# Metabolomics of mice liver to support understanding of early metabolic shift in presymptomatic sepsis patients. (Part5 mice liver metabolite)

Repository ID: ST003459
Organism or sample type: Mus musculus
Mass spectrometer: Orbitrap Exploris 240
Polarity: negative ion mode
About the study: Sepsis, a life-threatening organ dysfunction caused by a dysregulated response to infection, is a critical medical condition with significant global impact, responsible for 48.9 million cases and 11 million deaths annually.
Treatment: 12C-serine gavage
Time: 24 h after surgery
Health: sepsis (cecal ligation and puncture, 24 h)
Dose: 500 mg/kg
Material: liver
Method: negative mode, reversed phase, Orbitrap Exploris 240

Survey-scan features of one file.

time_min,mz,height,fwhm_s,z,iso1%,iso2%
8.59,123.902,2.1e5,63,-,-,-
8.59,119.908,1.9e5,42,-,-,-
8.59,226.892,1.9e5,53,-,-,-
8.60,203.886,2.7e5,63,-,-,-
8.63,618.764,1.9e5,95,-,-,-
8.69,313.239,2.8e5,3,1,22,-
8.70,349.836,1.8e5,71,-,-,-
8.79,548.196,2.7e5,5,1,46,-
8.79,559.176,2.1e5,5,-,-,-
8.80,657.161,4.3e5,4,1,36,41
8.80,102.949,4.2e5,120,-,-,-
8.80,540.234,4.0e5,4,1,40,19
8.80,538.166,2.9e5,5,-,-,-
8.80,541.264,2.5e5,5,-,-,-
8.80,913.586,1.9e5,3,1,56,-
8.80,539.173,1.9e5,4,-,-,-
8.81,411.305,2.8e7,4,1,25,4
8.81,457.311,2.4e7,4,1,28,5
8.81,112.986,5.4e6,8,1,3,1
8.81,823.618,3.7e6,3,1,55,16
8.81,525.299,3.0e6,3,1,23,4
8.81,68.996,2.5e6,6,1,2,-
8.81,479.293,2.1e6,4,1,29,5
8.81,474.301,1.6e6,3,1,27,-
8.81,447.282,1.5e6,3,1,28,36
8.81,557.233,1.2e6,5,1,28,30
8.81,845.600,1.1e6,3,1,61,16
8.81,511.230,1.1e6,4,1,30,6
8.81,723.482,8.1e5,3,1,44,-
8.81,547.281,7.3e5,4,1,31,-
8.81,876.530,7.2e5,3,1,61,28
8.81,625.223,6.1e5,4,1,30,30
8.81,470.288,5.2e5,3,1,29,-
8.81,552.234,4.8e5,3,1,32,34
8.81,536.171,4.5e5,5,-,-,-
8.81,912.507,4.1e5,3,1,59,56
8.81,132.868,3.7e5,15,-,-,-
8.81,421.227,3.2e5,4,1,16,-
8.81,923.543,3.1e5,3,1,44,-
8.81,579.218,2.9e5,5,1,43,-
8.81,693.211,2.8e5,5,1,39,24
8.81,537.176,2.7e5,4,-,-,-
8.81,410.299,2.4e5,4,-,-,-
8.81,527.275,1.9e5,5,-,-,-
8.81,624.215,1.9e5,5,-,-,-
8.82,556.228,1.9e6,5,-,-,-
8.82,100.934,1.2e6,4,-,-,-
8.82,312.172,3.3e5,5,-,-,-
8.82,615.268,2.1e5,5,1,38,-
8.82,609.251,1.8e5,5,1,25,-
8.83,546.199,8.7e5,5,1,39,-
8.83,299.919,6.5e5,7,-,-,-
8.83,569.206,2.0e5,5,1,44,-
8.84,309.174,3.8e6,4,1,14,-
8.93,532.020,1.1e6,3,1,35,25
8.93,521.991,4.5e5,3,1,36,46
8.94,100.934,3.2e6,3,-,-,-
8.94,129.936,1.3e6,5,-,-,-
8.94,101.934,3.4e5,3,-,-,-
8.94,379.156,2.7e5,7,1,28,-
8.95,311.169,4.2e6,6,1,19,4
9.05,353.200,2.2e6,3,1,17,4
9.05,408.101,2.3e5,3,-,-,-
9.07,393.249,4.4e5,4,1,22,-
9.07,495.115,2.4e5,4,1,22,33
9.08,446.161,8.0e5,5,1,23,-
9.08,436.132,7.9e5,5,1,26,33
9.08,472.109,4.8e5,5,1,20,73
9.08,459.139,2.2e5,5,1,32,-
9.17,421.227,4.3e6,4,1,20,3
9.18,397.227,1.1e6,4,1,21,-
9.27,398.072,7.4e5,3,1,22,64
9.27,441.253,7.3e5,4,1,26,-
9.27,408.101,4.5e5,3,1,17,33
9.27,421.079,2.3e5,3,-,-,-
9.34,485.279,5.2e5,4,1,26,-
9.41,293.179,1.7e6,4,1,16,5
9.41,529.306,3.2e5,4,1,33,-
9.44,325.184,4.6e6,7,1,20,5
9.44,100.934,2.0e6,9,-,-,-
9.44,393.172,2.8e5,7,1,21,-
9.44,482.166,2.3e5,8,1,34,63
9.44,492.195,1.9e5,9,1,23,30
9.48,573.332,2.4e5,4,1,28,-
9.62,68.996,1.4e6,36,-,-,-
9.68,100.934,1.6e6,5,-,-,-
9.78,100.934,1.6e6,7,-,-,-
9.80,145.931,3.0e6,61,-,-,-
9.84,100.934,1.8e6,4,-,-,-
9.94,337.206,5.6e5,4,1,17,-
10.00,606.039,4.4e5,4,1,39,23
10.00,596.011,1.9e5,4,1,34,65
10.02,339.200,1.9e6,6,1,22,5
10.04,100.934,1.0e6,12,-,-,-
10.05,328.099,2.7e5,5,1,23,-
10.09,100.934,1.6e6,5,-,-,-
10.24,68.996,1.3e6,18,-,-,-
10.25,381.232,3.9e5,4,1,23,-
10.35,100.934,9.5e5,3,-,-,-
10.38,102.949,3.9e5,15,-,-,-
10.44,100.934,1.9e6,11,-,-,-
10.46,425.258,2.2e5,5,1,33,-
10.70,123.902,2.5e5,119,-,-,-
10.72,100.934,9.9e5,10,-,-,-
10.88,100.934,1.1e6,9,-,-,-
10.94,100.934,1.9e6,5,-,-,-
10.96,145.931,3.4e6,80,-,-,-
10.96,135.902,2.8e6,140,-,-,-
11.28,100.934,8.1e6,3,-,-,-
11.28,529.803,4.4e6,3,-,-,-
11.28,145.931,4.0e6,41,-,-,-
11.28,200.859,3.4e6,4,-,-,-
11.28,144.923,2.6e6,3,-,-,-
11.28,352.853,2.0e6,3,-,-,-
11.28,515.823,1.5e6,3,-,-,-
11.28,101.934,8.6e5,3,-,-,-
11.28,85.947,6.3e5,3,-,-,-
11.28,101.941,6.0e5,139,-,-,-
11.28,338.874,5.9e5,3,-,-,-
11.28,500.785,5.7e5,5,-,-,-
11.28,183.856,5.7e5,3,-,-,-
11.28,115.921,5.5e5,3,-,-,-
11.28,142.914,4.5e5,3,-,-,-
11.28,119.908,4.3e5,3,-,-,-
11.28,212.911,4.1e5,3,-,-,-
11.28,98.939,4.0e5,3,-,-,-
11.28,116.928,3.8e5,3,-,-,-
11.28,99.926,3.5e5,3,-,-,-
11.28,134.895,2.9e5,3,-,-,-
11.28,525.809,2.9e5,3,-,-,-
11.28,350.858,2.8e5,4,-,-,-
11.28,241.914,2.4e5,3,-,-,-
11.28,158.939,2.2e5,3,-,-,-
11.28,130.936,2.2e5,3,-,-,-
11.28,498.785,2.0e5,3,-,-,-
11.28,102.933,1.9e5,7,-,-,-
11.28,262.858,1.8e5,4,-,-,-
11.28,186.904,1.8e5,7,-,-,-
11.44,100.934,1.6e6,10,-,-,-
11.54,100.934,1.0e6,4,-,-,-
11.56,68.996,1.3e6,82,-,-,-
11.61,100.934,2.2e6,18,-,-,-
11.61,125.873,1.5e6,301,-,-,-
11.92,100.934,2.1e6,3,-,-,-
11.96,100.934,1.0e6,4,-,-,-
12.12,100.934,1.2e6,10,-,-,-
12.21,100.934,1.4e6,4,-,-,-
12.26,100.934,1.7e6,4,-,-,-
12.32,100.934,1.0e6,3,-,-,-
12.35,145.931,3.3e6,30,-,-,-
12.43,100.934,2.2e6,9,-,-,-
12.60,100.934,2.5e6,6,-,-,-
12.64,145.931,3.6e6,28,-,-,-
12.77,100.934,2.0e6,7,-,-,-
12.94,100.934,2.5e6,9,-,-,-
13.02,464.164,2.5e5,6,1,25,26
13.02,454.135,2.0e5,7,1,30,63
13.11,100.934,1.8e6,7,-,-,-
13.23,100.934,2.8e7,3,-,-,-
13.23,529.803,9.1e6,3,-,-,-
13.23,144.923,7.0e6,3,-,-,-
13.23,200.859,6.5e6,3,-,-,-
13.23,352.853,5.2e6,3,-,-,-
13.23,129.936,3.8e6,3,1,1,3
13.23,515.823,3.2e6,3,-,-,-
13.23,101.934,3.1e6,3,-,-,-
13.23,115.921,2.0e6,3,-,-,-
13.23,527.807,1.8e6,4,-,-,-
13.23,173.926,1.5e6,3,-,-,-
13.23,98.939,1.4e6,3,-,-,-
13.23,338.874,1.3e6,3,-,-,-
13.23,85.947,1.3e6,3,-,-,-
13.23,132.923,1.2e6,3,-,-,-
13.23,183.856,1.1e6,3,-,-,-
13.23,500.785,1.1e6,3,-,-,-
13.23,116.929,9.2e5,3,-,-,-
13.23,145.924,7.9e5,3,-,-,-
13.23,130.944,7.0e5,3,-,-,-
13.23,99.926,6.9e5,3,-,-,-
13.23,102.932,6.6e5,3,-,-,-
13.23,199.851,6.2e5,3,-,-,-
13.23,212.911,6.1e5,3,-,-,-
13.23,350.858,5.9e5,4,-,-,-
13.23,158.939,5.5e5,3,-,-,-
13.23,134.895,5.2e5,3,-,-,-
13.23,525.809,4.8e5,3,1,28,-
13.23,262.858,4.2e5,5,-,-,-
13.23,130.937,4.1e5,3,-,-,-
13.23,498.785,3.8e5,3,-,-,-
13.23,114.949,3.6e5,3,-,-,-
13.23,597.790,3.6e5,5,-,-,-
13.23,561.865,3.4e5,3,-,-,-
13.23,241.914,2.7e5,3,-,-,-
13.23,83.931,2.7e5,3,-,-,-
13.23,184.856,2.7e5,3,-,-,-
13.23,219.951,2.7e5,6,-,-,-
13.23,678.793,2.6e5,5,-,-,-
13.23,235.827,2.2e5,3,-,-,-
13.23,127.942,2.1e5,3,-,-,-
13.23,147.947,1.9e5,3,-,-,-
13.23,145.941,1.8e5,3,-,-,-
13.23,174.926,1.8e5,3,-,-,-
13.23,511.831,1.8e5,4,-,-,-
13.43,100.934,1.9e6,6,-,-,-
13.53,68.996,1.2e6,78,-,-,-
13.61,100.934,3.2e6,3,-,-,-
13.70,100.934,1.4e6,3,-,-,-
13.86,529.803,1.0e7,3,-,-,-
13.86,100.934,6.9e6,2,-,-,-
13.86,352.854,6.0e6,3,-,-,-
13.86,200.859,5.8e6,3,-,-,-
13.86,515.824,3.6e6,3,1,17,-
13.86,144.923,3.3e6,3,-,-,-
13.86,527.808,2.1e6,4,-,-,-
13.86,338.874,1.7e6,3,-,-,-
13.86,500.785,1.7e6,4,-,-,-
13.86,183.856,9.3e5,3,-,-,-
13.86,85.947,7.1e5,3,-,-,-
13.86,350.858,7.1e5,3,-,-,-
13.86,420.841,5.5e5,3,-,-,-
13.86,525.809,4.6e5,3,1,25,-
13.86,262.858,4.6e5,3,-,-,-
13.86,99.926,4.4e5,3,-,-,-
13.86,115.921,4.3e5,3,-,-,-
13.86,498.785,4.1e5,3,-,-,-
13.86,561.865,4.1e5,3,-,-,-
13.86,116.929,3.8e5,3,-,-,-
13.86,212.911,3.7e5,3,-,-,-
13.86,145.924,3.5e5,2,-,-,-
13.86,158.939,3.4e5,5,-,-,-
13.86,98.939,3.2e5,3,-,-,-
13.86,114.949,2.9e5,5,-,-,-
13.86,130.937,2.7e5,3,-,-,-
13.86,219.951,2.7e5,18,-,-,-
13.86,597.791,2.7e5,3,-,-,-
13.86,241.914,2.5e5,3,-,-,-
13.86,134.895,2.5e5,3,-,-,-
13.86,222.951,2.5e5,4,-,-,-
13.86,656.715,2.4e5,4,1,39,-
13.86,184.856,1.8e5,3,-,-,-
13.93,99.926,2.7e5,3,-,-,-
14.06,100.934,2.7e7,3,-,-,-
14.06,144.923,5.4e6,3,-,-,-
14.06,129.936,3.4e6,3,1,1,3
14.06,101.934,3.0e6,3,-,-,-
14.06,115.921,2.1e6,3,-,-,-
14.06,200.859,1.8e6,3,-,-,-
14.06,132.923,1.7e6,3,-,-,-
14.06,352.854,1.6e6,3,-,-,-
14.06,529.803,1.5e6,3,-,-,-
14.06,173.926,1.4e6,3,-,-,-
14.06,98.939,1.3e6,3,-,-,-
14.06,85.947,1.1e6,3,-,-,-
14.06,102.932,6.3e5,3,-,-,-
14.06,158.939,5.8e5,3,-,-,-
14.06,99.926,5.3e5,3,-,-,-
14.06,515.824,5.1e5,3,-,-,-
14.06,114.949,4.0e5,3,-,-,-
14.06,183.856,3.9e5,3,-,-,-
14.06,338.874,3.8e5,3,-,-,-
14.06,202.929,3.8e5,4,-,-,-
14.06,130.937,3.7e5,3,-,-,-
14.06,134.895,2.8e5,3,-,-,-
14.06,527.808,2.8e5,3,-,-,-
14.06,142.929,2.7e5,3,-,-,-
14.06,219.951,2.4e5,10,-,-,-
14.06,83.931,2.3e5,3,-,-,-
14.06,350.858,2.3e5,3,-,-,-
14.13,529.803,4.3e6,3,-,-,-
14.13,352.853,2.9e6,3,-,-,-
14.13,200.859,1.8e6,3,-,-,-
14.13,515.823,1.5e6,3,-,-,-
14.13,338.874,9.2e5,3,-,-,-
14.13,527.808,8.3e5,3,-,-,-
14.13,183.856,4.3e5,3,-,-,-
14.13,350.858,3.8e5,5,-,-,-
14.13,561.865,3.2e5,3,-,-,-
14.13,498.785,2.9e5,3,-,-,-
14.13,262.858,2.6e5,5,-,-,-
14.13,219.951,2.4e5,7,-,-,-
14.13,145.923,2.2e5,3,-,-,-
14.13,212.911,2.1e5,3,-,-,-
14.13,597.791,1.8e5,3,-,-,-
14.36,412.192,6.7e5,13,1,30,-
14.36,425.170,1.9e5,12,-,-,-
14.37,68.996,1.4e6,49,-,-,-
14.42,464.164,2.1e5,13,-,-,-
14.43,474.193,3.5e5,12,1,30,-
14.45,145.931,3.2e6,7,-,-,-
14.51,145.931,3.0e6,12,-,-,-
14.51,100.934,2.5e6,13,-,-,-
14.75,100.934,2.3e6,5,-,-,-
14.82,100.934,1.4e6,5,-,-,-
14.88,100.934,1.4e6,3,-,-,-
14.93,100.934,2.7e6,2,-,-,-
